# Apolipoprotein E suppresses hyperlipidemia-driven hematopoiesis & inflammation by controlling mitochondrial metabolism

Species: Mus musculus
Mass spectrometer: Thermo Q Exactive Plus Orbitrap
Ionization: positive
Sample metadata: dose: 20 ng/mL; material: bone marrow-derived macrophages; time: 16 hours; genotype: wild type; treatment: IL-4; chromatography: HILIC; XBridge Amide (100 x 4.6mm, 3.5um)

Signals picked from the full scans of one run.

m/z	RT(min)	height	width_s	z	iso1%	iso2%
185.0920	7.86	8.0e4	32	-	-	-
124.0585	7.86	6.9e4	17	-	-	-
258.0736	7.89	1.7e6	7	-	-	-
164.1280	7.89	1.6e6	7	-	-	-
226.1282	7.89	1.4e6	8	-	-	-
132.1070	7.89	1.4e6	12	-	-	-
132.1060	7.89	1.1e6	12	-	-	-
160.0967	7.89	9.8e5	8	-	-	-
104.0705	7.89	7.3e5	35	-	-	-
142.0861	7.89	7.2e5	7	-	-	-
318.1348	7.89	5.5e5	5	-	-	-
130.0862	7.89	5.0e5	38	-	-	-
152.0704	7.89	4.9e5	20	-	-	-
132.1580	7.89	4.6e5	8	-	-	-
132.1085	7.89	4.5e5	12	-	-	-
247.0576	7.89	3.7e5	7	-	-	-
184.0966	7.89	3.4e5	8	-	-	-
194.0095	7.89	3.3e5	12	-	-	-
219.1365	7.89	3.1e5	8	-	-	-
237.0866	7.89	2.8e5	10	-	-	-
114.0913	7.89	2.8e5	12	-	-	-
132.0462	7.89	2.8e5	15	-	-	-
159.0762	7.89	2.7e5	23	-	-	-
310.1308	7.89	2.7e5	17	-	-	-
132.0856	7.89	2.3e5	12	-	-	-
211.9839	7.89	2.2e5	13	-	-	-
125.0595	7.89	2.0e5	8	-	-	-
132.1115	7.89	2.0e5	12	-	-	-
200.0075	7.89	1.9e5	12	-	-	-
131.0815	7.89	1.8e5	77	-	-	-
324.0911	7.89	1.8e5	7	-	-	-
110.0270	7.89	1.7e5	38	-	-	-
61.0286	7.89	1.7e5	53	-	-	-
129.1021	7.89	1.7e5	46	-	-	-
151.0963	7.89	1.6e5	42	-	-	-
224.1127	7.89	1.6e5	8	-	-	-
168.9604	7.89	1.5e5	12	-	-	-
266.1053	7.89	1.4e5	12	-	-	-
218.1527	7.89	1.4e5	10	-	-	-
271.0963	7.89	1.4e5	8	-	-	-
272.1854	7.89	1.4e5	50	-	-	-
189.1231	7.89	1.4e5	18	-	-	-
283.1144	7.89	1.3e5	7	-	-	-
312.1548	7.89	1.2e5	13	-	-	-
158.9808	7.89	1.2e5	7	-	-	-
218.2592	7.89	1.2e5	8	-	-	-
297.1305	7.89	1.1e5	8	-	-	-
200.0915	7.89	1.1e5	18	-	-	-
295.1510	7.89	1.1e5	10	-	-	-
260.1603	7.89	1.0e5	12	-	-	-
192.1017	7.89	1.0e5	30	-	-	-
232.1178	7.89	1.0e5	12	-	-	-
200.1279	7.89	9.6e4	10	-	-	-
154.9800	7.89	9.6e4	7	-	-	-
244.1905	7.89	9.2e4	22	-	-	-
201.1120	7.89	8.9e4	10	-	-	-
152.9828	7.89	8.9e4	12	-	-	-
216.1230	7.89	8.4e4	22	-	-	-
381.1681	7.89	8.3e4	18	-	-	-
300.2013	7.89	8.3e4	13	-	-	-
155.0812	7.89	8.2e4	20	-	-	-
170.1174	7.89	8.2e4	23	-	-	-
186.1123	7.89	7.4e4	32	-	-	-
112.0505	7.89	6.7e4	25	-	-	-
290.1594	7.89	6.5e4	7	-	-	-
131.1179	7.92	1.7e6	10	1	15	-
198.0103	7.92	6.3e5	12	-	-	-
255.1187	7.92	3.1e5	7	-	-	-
209.9869	7.92	2.9e5	13	-	-	-
243.1337	7.92	2.8e5	15	-	-	-
196.0066	7.92	2.5e5	12	-	-	-
156.9837	7.92	2.5e5	13	-	-	-
132.0837	7.92	2.0e5	15	-	-	-
199.1076	7.92	2.0e5	61	-	-	-
145.1081	7.92	1.8e5	5	-	-	-
198.0524	7.92	1.7e5	13	-	-	-
230.9162	7.92	1.4e5	17	-	-	-
200.0430	7.92	1.3e5	10	-	-	-
111.0552	7.92	1.1e5	13	-	-	-
170.9575	7.92	1.0e5	8	-	-	-
215.9830	7.92	9.5e4	13	-	-	-
186.0871	7.95	8.1e5	8	-	-	-
182.0317	7.95	5.9e5	41	-	-	-
201.0731	7.95	5.4e5	8	-	-	-
132.1182	7.95	2.6e5	15	-	-	-
138.0547	7.95	2.6e5	13	-	-	-
135.0025	7.95	2.5e5	25	-	-	-
196.1178	7.95	1.9e5	10	-	-	-
195.1221	7.95	1.5e5	45	-	-	-
229.1544	7.95	1.3e5	10	-	-	-
169.0605	7.95	8.9e4	17	-	-	-
114.0661	7.98	1.6e6	17	1	4	-
106.0861	7.98	5.6e5	10	-	-	-
337.1420	7.98	2.4e5	18	-	-	-
134.0810	7.98	9.3e4	27	-	-	-
226.0475	7.98	8.4e4	13	-	-	-
186.0579	8.00	9.1e5	13	-	-	-
175.1075	8.00	5.8e5	13	-	-	-
375.0977	8.00	4.1e5	13	-	-	-
132.0771	8.00	3.4e5	12	-	-	-
331.0605	8.00	2.0e5	8	-	-	-
200.1755	8.00	1.9e5	10	-	-	-
113.1072	8.00	1.9e5	23	-	-	-
278.1050	8.00	1.8e5	10	-	-	-
224.0945	8.00	1.8e5	8	-	-	-
88.0756	8.00	1.6e5	65	-	-	-
214.9424	8.00	1.4e5	15	-	-	-
146.1174	8.00	1.2e5	17	-	-	-
274.1646	8.00	1.2e5	17	-	-	-
364.1415	8.00	1.1e5	17	-	-	-
150.1122	8.00	1.0e5	17	-	-	-
188.1280	8.00	9.4e4	40	-	-	-
116.1069	8.00	9.3e4	33	-	-	-
112.8956	8.03	1.6e6	10	-	-	-
96.9217	8.03	1.5e6	12	-	-	-
155.1176	8.03	5.6e5	10	-	-	-
118.1335	8.03	4.8e5	7	-	-	-
187.0574	8.03	4.3e5	8	-	-	-
146.0811	8.03	4.0e5	33	-	-	-
281.0894	8.03	3.7e5	8	-	-	-
129.1385	8.03	2.5e5	8	-	-	-
151.0578	8.03	2.1e5	17	-	-	-
168.0635	8.03	2.1e5	10	-	-	-
150.0632	8.03	2.0e5	15	-	-	-
84.0807	8.03	2.0e5	38	-	-	-
203.0314	8.03	1.8e5	10	-	-	-
148.0424	8.03	1.5e5	10	-	-	-
152.0622	8.03	1.4e5	17	-	-	-
221.0918	8.03	1.3e5	13	-	-	-
211.2730	8.03	1.1e5	15	-	-	-
190.1435	8.03	1.0e5	20	-	-	-
167.0814	8.03	9.9e4	12	-	-	-
168.1228	8.03	9.7e4	33	-	-	-
127.0865	8.03	8.9e4	18	-	-	-
150.1271	8.03	7.4e4	18	-	-	-
206.0772	8.06	1.1e6	23	1	11	16
194.1173	8.06	9.4e5	25	-	-	-
225.0717	8.06	8.4e5	20	-	-	-
247.1663	8.06	7.0e5	40	1	16	-
101.0709	8.06	6.8e5	37	-	-	-
158.1650	8.06	6.0e5	17	-	-	-
258.1697	8.06	4.8e5	8	-	-	-
102.0549	8.06	3.6e5	48	-	-	-
239.0692	8.06	3.6e5	8	-	-	-
118.0707	8.06	3.5e5	8	-	-	-
124.0239	8.06	2.3e5	38	-	-	-
185.0211	8.06	2.2e5	20	-	-	-
246.2061	8.06	2.0e5	18	-	-	-
223.0580	8.06	1.9e5	40	-	-	-
186.1598	8.06	1.8e5	13	-	-	-
197.9604	8.06	1.6e5	23	-	-	-
346.3308	8.06	1.3e5	15	-	-	-
84.0443	8.06	1.0e5	27	-	-	-
283.1221	8.06	1.0e5	15	-	-	-
444.1249	8.06	9.7e4	12	-	-	-
254.9607	8.06	7.7e4	37	-	-	-
200.0227	8.08	1.5e6	22	1	7	-
144.0476	8.08	9.6e5	13	-	-	-
183.0613	8.08	8.5e5	41	-	-	-
166.0512	8.08	4.7e5	40	-	-	-
184.0452	8.08	4.2e5	20	-	-	-
202.1800	8.08	3.7e5	45	-	-	-
124.0869	8.08	3.6e5	36	-	-	-
200.9966	8.08	3.6e5	38	-	-	-
150.0519	8.08	2.8e5	18	-	-	-
170.1286	8.08	2.3e5	25	-	-	-
213.9341	8.08	2.0e5	18	-	-	-
238.9870	8.08	2.0e5	20	-	-	-
118.0983	8.08	2.0e5	20	-	-	-
180.9781	8.08	1.8e5	12	-	-	-
265.0967	8.08	1.6e5	10	-	-	-
375.2483	8.08	1.6e5	12	-	-	-
323.0396	8.08	1.5e5	17	-	-	-
137.9481	8.08	1.4e5	27	-	-	-
182.1020	8.08	1.3e5	7	-	-	-
151.0550	8.08	1.3e5	12	-	-	-
170.8541	8.08	1.3e5	38	-	-	-
265.1238	8.08	1.2e5	10	-	-	-
424.1528	8.08	1.1e5	23	-	-	-
232.9134	8.08	8.4e4	13	-	-	-
175.0010	8.08	8.3e4	32	-	-	-
215.9314	8.08	8.1e4	15	-	-	-
222.0048	8.11	1.1e6	33	1	11	-
95.0603	8.11	1.0e6	63	-	-	-
80.9478	8.11	7.3e5	28	-	-	-
118.0381	8.11	6.4e5	10	-	-	-
104.0527	8.11	5.1e5	17	-	-	-
98.9187	8.11	4.8e5	36	-	-	-
106.0456	8.11	2.5e5	41	-	-	-
232.0486	8.11	2.2e5	10	-	-	-
247.0038	8.11	2.1e5	27	-	-	-
194.0220	8.11	2.1e5	13	-	-	-
82.9448	8.11	2.0e5	35	-	-	-
260.0439	8.11	1.7e5	17	-	-	-
180.9872	8.11	1.6e5	12	-	-	-
118.0650	8.11	1.5e5	8	-	-	-
125.0708	8.11	1.5e5	56	-	-	-
227.0693	8.11	1.4e5	20	-	-	-
69.0448	8.11	1.4e5	42	-	-	-
339.0168	8.11	1.4e5	8	-	-	-
311.0342	8.11	9.9e4	7	-	-	-
165.0133	8.11	9.5e4	12	-	-	-
96.0443	8.11	8.9e4	28	-	-	-
182.0252	8.11	8.5e4	13	-	-	-
218.0334	8.11	8.3e4	13	-	-	-
139.0501	8.14	1.1e6	23	-	-	-
118.0930	8.14	3.7e5	20	-	-	-
162.0758	8.14	2.7e5	18	-	-	-
153.0573	8.14	9.9e4	15	-	-	-
687.2124	8.14	8.2e4	17	-	-	-
113.0707	8.14	7.8e4	15	-	-	-
118.1123	8.14	7.3e4	15	-	-	-
118.0896	8.17	1.6e6	17	-	-	-
118.1348	8.17	6.3e5	13	-	-	-
231.1449	8.17	4.2e5	13	-	-	-
239.1498	8.17	3.2e5	10	-	-	-
209.9959	8.17	2.4e5	13	-	-	-
94.0525	8.17	1.9e5	56	-	-	-
257.0808	8.17	1.7e5	15	-	-	-
262.9817	8.17	1.6e5	18	-	-	-
199.1803	8.17	1.4e5	50	-	-	-
454.2205	8.17	1.2e5	12	-	-	-
317.1710	8.17	1.1e5	12	-	-	-
275.2438	8.17	9.9e4	7	-	-	-
80.0494	8.17	8.0e4	27	-	-	-
506.2771	8.17	7.5e4	13	-	-	-
273.1209	8.20	1.5e6	8	-	-	-
144.1018	8.20	1.4e6	18	1	11	-
178.0860	8.20	1.0e6	15	1	10	-
263.2438	8.20	2.3e5	8	-	-	-
216.0540	8.20	1.9e5	12	-	-	-
222.0709	8.20	1.7e5	10	-	-	-
97.0760	8.20	1.3e5	53	-	-	-
261.1807	8.20	1.3e5	7	-	-	-
287.1597	8.20	1.0e5	8	-	-	-
230.1861	8.20	9.0e4	7	-	-	-
111.0554	8.20	8.8e4	7	-	-	-
111.0666	8.20	8.4e4	27	-	-	-
244.7866	8.20	7.9e4	17	-	-	-
230.8097	8.20	7.7e4	18	-	-	-
123.0551	8.22	6.8e5	73	-	-	-
118.1331	8.22	6.3e5	7	-	-	-
118.0707	8.22	6.3e5	8	-	-	-
251.1963	8.22	5.6e5	10	-	-	-
118.1005	8.22	5.4e5	13	-	-	-
328.1385	8.22	4.5e5	25	1	22	-
118.0781	8.22	3.2e5	27	-	-	-
118.6858	8.22	2.4e5	18	-	-	-
117.4904	8.22	2.4e5	15	-	-	-
181.0944	8.22	2.2e5	13	-	-	-
147.1127	8.22	1.3e5	48	-	-	-
298.0567	8.22	1.2e5	10	-	-	-
111.0915	8.22	9.4e4	43	-	-	-
96.0555	8.22	7.6e4	12	-	-	-
217.1048	8.22	7.6e4	15	-	-	-
134.1174	8.25	1.3e6	20	-	-	-
118.0806	8.25	7.1e5	22	-	-	-
146.0187	8.25	5.3e5	30	-	-	-
207.1588	8.25	5.0e5	70	-	-	-
141.0656	8.25	1.2e5	38	-	-	-
118.1204	8.25	1.0e5	17	-	-	-
440.1478	8.25	9.0e4	7	-	-	-
254.0690	8.25	7.8e4	12	-	-	-
202.1548	8.28	2.8e5	8	-	-	-
118.0730	8.28	2.8e5	22	-	-	-
172.8514	8.28	8.4e4	28	-	-	-
122.0962	8.28	8.1e4	20	-	-	-
118.0967	8.31	1.3e5	20	-	-	-
157.0970	8.31	1.3e5	32	-	-	-
123.9714	8.31	8.3e4	28	-	-	-
60.0446	8.33	8.2e5	76	-	-	-
186.9952	8.33	3.5e5	23	-	-	-
206.0273	8.33	2.6e5	33	-	-	-
240.0653	8.33	2.2e5	15	-	-	-
187.1262	8.33	1.8e5	51	-	-	-
119.0928	8.33	1.1e5	22	-	-	-
127.1227	8.33	8.8e4	30	-	-	-
104.9922	8.36	1.5e6	30	-	-	-
204.1110	8.36	1.3e6	13	-	-	-
177.1353	8.36	1.2e6	13	1	7	-
321.2015	8.36	2.1e5	8	-	-	-
65.0193	8.36	1.9e5	35	-	-	-
267.1271	8.36	1.3e5	10	-	-	-
226.0726	8.36	1.0e5	20	-	-	-
140.0535	8.36	9.0e4	10	-	-	-
122.0712	8.39	1.6e6	15	1	8	-
199.0011	8.39	1.0e6	37	-	-	-
140.0016	8.39	9.4e5	18	-	-	-
144.0477	8.39	6.4e5	15	-	-	-
223.1074	8.39	4.8e5	12	-	-	-
182.0723	8.39	4.1e5	12	-	-	-
226.0444	8.39	3.7e5	12	-	-	-
147.0439	8.39	3.6e5	17	-	-	-
204.1047	8.39	3.2e5	12	-	-	-
224.0877	8.39	2.9e5	18	-	-	-
263.0851	8.39	2.2e5	10	-	-	-
204.0863	8.39	2.2e5	10	-	-	-
204.1457	8.39	1.9e5	10	-	-	-
279.0384	8.39	1.7e5	15	-	-	-
263.0609	8.39	1.6e5	13	-	-	-
60.0559	8.39	1.6e5	8	-	-	-
299.2074	8.39	1.5e5	7	-	-	-
84.0574	8.39	1.3e5	38	-	-	-
218.0334	8.39	1.3e5	12	-	-	-
204.1513	8.39	1.1e5	12	-	-	-
167.0314	8.39	1.0e5	12	-	-	-
225.1887	8.39	8.4e4	18	-	-	-
240.0276	8.39	8.2e4	13	-	-	-
205.1210	8.42	1.3e6	12	-	-	-
199.0388	8.42	5.6e5	41	-	-	-
138.0549	8.42	5.6e5	10	-	-	-
241.1033	8.42	4.1e5	10	-	-	-
85.0277	8.42	4.0e5	13	-	-	-
199.9988	8.42	3.4e5	18	-	-	-
280.0487	8.42	1.8e5	10	-	-	-
299.9770	8.42	1.6e5	13	-	-	-
118.0657	8.42	1.6e5	22	-	-	-
139.0177	8.42	1.3e5	38	-	-	-
265.1263	8.42	1.2e5	10	-	-	-
320.0647	8.42	1.2e5	15	-	-	-
183.0241	8.42	7.5e4	15	-	-	-
506.2772	8.42	7.3e4	8	-	-	-
204.1150	8.45	1.7e6	8	1	10	-
159.1127	8.45	1.4e6	15	1	8	-
162.0500	8.45	1.2e6	13	-	-	-
204.0125	8.45	4.5e5	12	-	-	-
182.0735	8.45	3.7e5	13	-	-	-
305.0981	8.45	1.6e5	12	-	-	-
145.0494	8.45	1.4e5	12	-	-	-
121.0647	8.45	1.1e5	15	-	-	-
266.1086	8.45	8.1e4	18	-	-	-
229.1544	8.47	1.1e6	8	-	-	-
123.0439	8.47	9.7e5	15	-	-	-
204.1358	8.47	8.2e5	12	-	-	-
148.0967	8.47	5.2e5	15	-	-	-
204.2312	8.47	5.1e5	13	-	-	-
182.0745	8.47	3.4e5	7	-	-	-
279.0630	8.47	2.6e5	12	-	-	-
407.2384	8.47	2.3e5	7	-	-	-
182.0919	8.47	1.8e5	20	-	-	-
183.0779	8.47	1.8e5	13	-	-	-
186.1232	8.47	1.5e5	10	-	-	-
481.2108	8.47	1.3e5	7	-	-	-
182.1734	8.47	1.1e5	12	-	-	-
83.0577	8.47	8.8e4	37	-	-	-
110.0712	8.47	8.6e4	48	-	-	-
275.0535	8.47	8.4e4	7	-	-	-
158.1651	8.50	9.4e5	12	-	-	-
242.0188	8.50	8.1e5	13	-	-	-
224.1854	8.50	6.2e5	66	-	-	-
104.0705	8.50	5.9e5	28	-	-	-
119.0490	8.50	3.2e5	15	-	-	-
211.2730	8.50	3.1e5	7	-	-	-
106.0862	8.50	3.1e5	10	-	-	-
129.1385	8.50	2.9e5	12	-	-	-
282.1191	8.50	2.6e5	7	-	-	-
262.9774	8.50	2.5e5	18	-	-	-
190.0252	8.50	2.4e5	5	-	-	-
248.1491	8.50	2.2e5	10	-	-	-
295.0361	8.50	2.1e5	8	-	-	-
315.9509	8.50	1.9e5	8	-	-	-
126.0548	8.50	1.8e5	55	-	-	-
238.0323	8.50	1.8e5	10	-	-	-
304.0611	8.50	1.7e5	18	-	-	-
100.0756	8.50	1.5e5	43	-	-	-
267.1180	8.50	1.3e5	12	-	-	-
687.2115	8.50	1.3e5	7	-	-	-
279.0930	8.50	1.2e5	50	-	-	-
108.0681	8.50	1.2e5	65	-	-	-
352.1240	8.50	1.0e5	8	-	-	-
102.0907	8.50	1.0e5	15	-	-	-
237.9787	8.53	1.0e6	20	-	-	-
202.9691	8.53	7.2e5	10	-	-	-
281.0894	8.53	6.4e5	8	-	-	-
205.9995	8.53	6.3e5	20	-	-	-
150.9768	8.53	3.4e5	10	-	-	-
375.0977	8.53	2.6e5	20	-	-	-
260.0272	8.53	2.5e5	7	-	-	-
307.0955	8.53	2.1e5	8	-	-	-
251.9565	8.53	1.4e5	10	-	-	-
168.1229	8.53	8.6e4	8	-	-	-
257.9927	8.56	1.7e6	8	-	-	-
324.0814	8.56	9.3e5	7	-	-	-
276.0008	8.56	7.1e5	8	-	-	-
259.9909	8.56	2.7e5	8	-	-	-
176.0109	8.56	2.3e5	8	-	-	-
402.0975	8.56	2.2e5	12	-	-	-
331.0605	8.56	1.5e5	10	-	-	-
152.0220	8.56	1.5e5	13	-	-	-
278.9513	8.58	8.5e5	20	-	-	-
152.9349	8.58	6.7e5	15	-	-	-
300.9458	8.58	5.1e5	8	-	-	-
243.1006	8.58	5.1e5	12	-	-	-
373.9774	8.58	3.8e5	10	-	-	-
267.9303	8.58	3.5e5	8	-	-	-
294.1544	8.58	3.4e5	21	-	-	-
259.8921	8.58	3.0e5	12	-	-	-
318.0069	8.58	2.2e5	10	-	-	-
194.8988	8.58	2.0e5	15	-	-	-
398.9226	8.58	1.8e5	7	-	-	-
